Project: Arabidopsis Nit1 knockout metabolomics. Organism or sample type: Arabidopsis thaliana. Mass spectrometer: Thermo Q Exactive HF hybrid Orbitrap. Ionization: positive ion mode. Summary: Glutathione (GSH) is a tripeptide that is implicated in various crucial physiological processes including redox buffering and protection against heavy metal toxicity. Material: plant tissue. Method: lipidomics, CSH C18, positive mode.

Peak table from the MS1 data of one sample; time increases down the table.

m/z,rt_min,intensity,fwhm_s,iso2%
654.604,6.08,3.2e6,4,10
810.599,6.08,2.3e6,3,9
281.165,6.08,8.1e5,33,-
197.151,6.08,7.8e5,3,-
758.569,6.08,5.2e5,4,-
197.157,6.08,5.0e5,3,-
964.696,6.09,5.3e5,4,36
969.649,6.09,1.4e6,4,17
188.055,6.09,6.2e5,14,-
800.625,6.10,4.2e6,4,16
814.633,6.10,2.1e6,4,-
200.074,6.10,8.3e5,32,-
805.581,6.11,5.1e6,3,15
852.649,6.11,5.4e5,4,-
131.163,6.11,1.5e6,4,-
907.531,6.11,1.5e6,4,25
163.133,6.12,1.7e6,40,-
214.080,6.13,1.2e6,15,-
891.528,6.13,8.2e5,2,-
856.606,6.13,6.4e5,2,-
214.106,6.14,6.6e5,36,-
536.577,6.14,6.5e5,2,-
1088.706,6.16,4.5e5,5,-
981.653,6.17,3.0e6,7,23
994.665,6.17,2.4e6,5,-
1008.681,6.17,9.8e5,5,56
834.531,6.17,6.9e5,4,-
886.246,6.17,5.2e5,3,-
223.632,6.17,5.1e6,5,-
223.389,6.17,4.3e6,5,-
223.639,6.17,3.1e6,5,-
861.798,6.17,7.4e5,3,-
615.246,6.17,6.6e5,4,-
223.130,6.17,6.5e5,4,-
927.075,6.17,6.1e5,3,-
928.134,6.17,6.1e5,3,-
878.522,6.17,5.7e5,4,-
937.530,6.17,4.9e5,4,-
862.749,6.17,4.7e5,3,-
1090.717,6.18,5.7e5,4,-
304.213,6.19,8.0e5,5,-
980.647,6.19,4.0e6,7,-
953.602,6.19,8.8e5,5,-
893.061,6.19,7.0e5,3,-
720.554,6.20,1.8e6,6,11
996.664,6.20,1.1e6,5,-
304.208,6.20,8.6e5,5,-
751.551,6.22,5.6e5,4,-
568.428,6.22,7.1e5,4,-
684.203,6.22,5.0e5,4,-
748.661,6.24,2.3e6,4,16
552.433,6.24,1.8e6,4,-
838.657,6.24,1.1e6,4,49
915.525,6.25,4.2e6,4,36
870.622,6.25,2.3e6,3,17
896.673,6.25,7.3e5,4,-
874.583,6.25,5.9e5,7,-
688.572,6.25,5.0e5,2,-
842.670,6.25,4.8e5,2,-
782.645,6.26,4.9e5,4,-
749.624,6.27,4.9e6,3,16
939.549,6.27,1.8e6,4,40
746.571,6.27,1.1e6,4,-
203.180,6.27,5.7e5,4,-
748.616,6.27,5.7e5,4,-
407.368,6.27,4.5e5,4,-
732.666,6.28,5.3e6,4,12
760.699,6.28,1.5e6,3,12
543.493,6.28,1.2e6,3,-
810.601,6.28,1.1e6,3,-
866.589,6.28,8.8e5,7,-
826.678,6.28,7.9e5,3,-
209.081,6.28,7.4e5,4,-
800.661,6.28,6.7e5,3,-
766.651,6.28,6.7e5,3,-
448.841,6.28,5.5e5,4,-
285.258,6.28,4.5e5,3,-
737.622,6.29,3.4e6,7,12
789.617,6.30,1.8e6,6,18
907.533,6.30,1.2e6,4,-
666.604,6.30,5.2e5,4,-
848.273,6.30,4.7e5,4,-
552.515,6.31,4.2e6,4,9
575.504,6.32,5.4e6,3,9
337.274,6.32,3.6e6,4,-
263.237,6.32,5.3e5,3,-
313.274,6.33,4.6e6,3,-
593.515,6.33,1.8e6,3,-
152.632,6.33,1.2e6,4,-
152.636,6.33,7.5e5,4,-
152.883,6.33,4.7e5,3,-
638.573,6.33,3.9e6,5,10
631.471,6.33,2.0e6,5,13
867.543,6.33,1.8e6,4,21
683.484,6.33,5.9e5,4,-
673.456,6.33,5.7e5,4,52
931.595,6.34,6.3e5,4,-
301.141,6.37,3.9e6,6,-
413.267,6.37,9.7e5,6,-
536.614,6.37,4.8e5,4,-
664.589,6.38,8.8e5,4,-
657.486,6.38,5.8e5,4,-
214.071,6.39,4.4e5,8,-
794.568,6.41,2.7e6,3,11
852.655,6.41,2.1e6,3,16
878.670,6.41,1.8e6,4,18
830.672,6.41,1.6e6,6,19
856.689,6.41,1.6e6,6,14
214.102,6.41,1.3e6,16,-
643.519,6.41,9.0e5,4,-
798.602,6.41,7.1e5,4,-
816.550,6.41,6.5e5,3,-
866.665,6.41,6.3e5,4,-
601.519,6.41,6.1e5,4,-
578.530,6.41,6.1e5,8,-
769.488,6.41,5.4e5,5,-
325.221,6.41,5.3e5,9,-
214.074,6.42,6.2e5,9,-
840.649,6.43,1.9e6,4,19
748.661,6.43,1.6e6,4,-
892.609,6.43,1.2e6,4,-
867.669,6.43,4.5e5,3,-
407.368,6.43,4.5e5,4,-
545.509,6.44,3.0e6,4,12
891.565,6.44,1.6e6,4,-
870.623,6.45,4.8e6,5,18
129.102,6.46,4.6e5,14,-
552.515,6.47,4.3e6,3,9
662.572,6.47,1.1e6,3,-
223.382,6.47,1.1e6,3,-
652.672,6.47,1.0e6,3,-
1000.737,6.47,9.5e5,3,10
223.389,6.47,7.2e5,3,-
875.570,6.47,6.4e5,4,-
223.639,6.47,5.2e5,3,-
980.647,6.48,1.0e6,3,44
223.632,6.48,8.6e5,3,-
994.664,6.48,5.1e5,4,38
820.550,6.51,9.9e5,6,-
209.081,6.52,7.7e5,14,-
191.071,6.52,6.4e5,4,-
568.428,6.53,4.0e6,4,-
131.163,6.53,1.6e6,4,-
854.665,6.53,9.0e5,4,18
880.629,6.53,9.0e5,4,28
862.618,6.53,7.9e5,5,26
411.280,6.53,7.5e5,5,-
664.588,6.53,7.1e5,3,-
619.530,6.53,6.8e5,3,-
548.505,6.53,6.3e5,3,-
420.810,6.53,5.9e5,4,-
776.626,6.53,5.6e5,3,-
892.605,6.54,4.6e5,6,-
165.128,6.54,4.7e6,4,-
781.581,6.54,1.5e6,3,16
667.528,6.54,7.1e5,3,-
696.591,6.55,1.3e6,4,12
858.623,6.55,8.1e5,5,18
701.549,6.55,4.5e5,4,-
738.625,6.56,9.8e5,4,-
679.432,6.58,2.4e6,4,12
679.619,6.59,3.6e6,4,-
824.617,6.59,2.7e6,3,14
676.586,6.59,2.0e6,7,-
737.622,6.59,1.9e6,4,-
800.658,6.59,1.3e6,5,-
413.267,6.59,1.1e6,10,-
1029.702,6.59,9.7e5,2,22
782.646,6.59,8.8e5,6,-
846.599,6.59,8.6e5,3,-
350.255,6.59,7.8e5,61,-
434.825,6.59,6.7e5,4,-
868.643,6.59,5.4e5,4,-
805.613,6.59,4.5e5,3,-
769.487,6.59,4.5e5,9,-
141.001,6.60,3.7e6,6,-
748.661,6.60,1.0e6,4,13
753.618,6.60,5.3e5,4,-
702.602,6.61,3.4e6,7,11
363.269,6.61,1.4e6,4,-
410.778,6.61,1.3e6,12,-
654.604,6.62,3.7e6,7,12
681.624,6.62,2.8e6,7,3
798.602,6.63,5.5e6,4,12
562.535,6.63,2.2e6,3,8
848.659,6.63,1.8e6,4,17
695.614,6.63,1.5e6,3,-
826.677,6.63,1.4e6,4,24
820.585,6.63,1.3e6,4,-
580.546,6.63,1.2e6,4,5
327.305,6.63,1.1e6,3,-
822.643,6.63,1.0e6,3,8
730.651,6.63,1.0e6,7,-
585.501,6.63,9.6e5,4,8
677.589,6.63,8.6e5,7,-
807.595,6.63,7.7e5,4,-
842.566,6.63,7.0e5,4,-
285.258,6.63,6.4e5,3,-
608.578,6.63,4.6e5,3,-
735.607,6.63,6.4e5,3,-
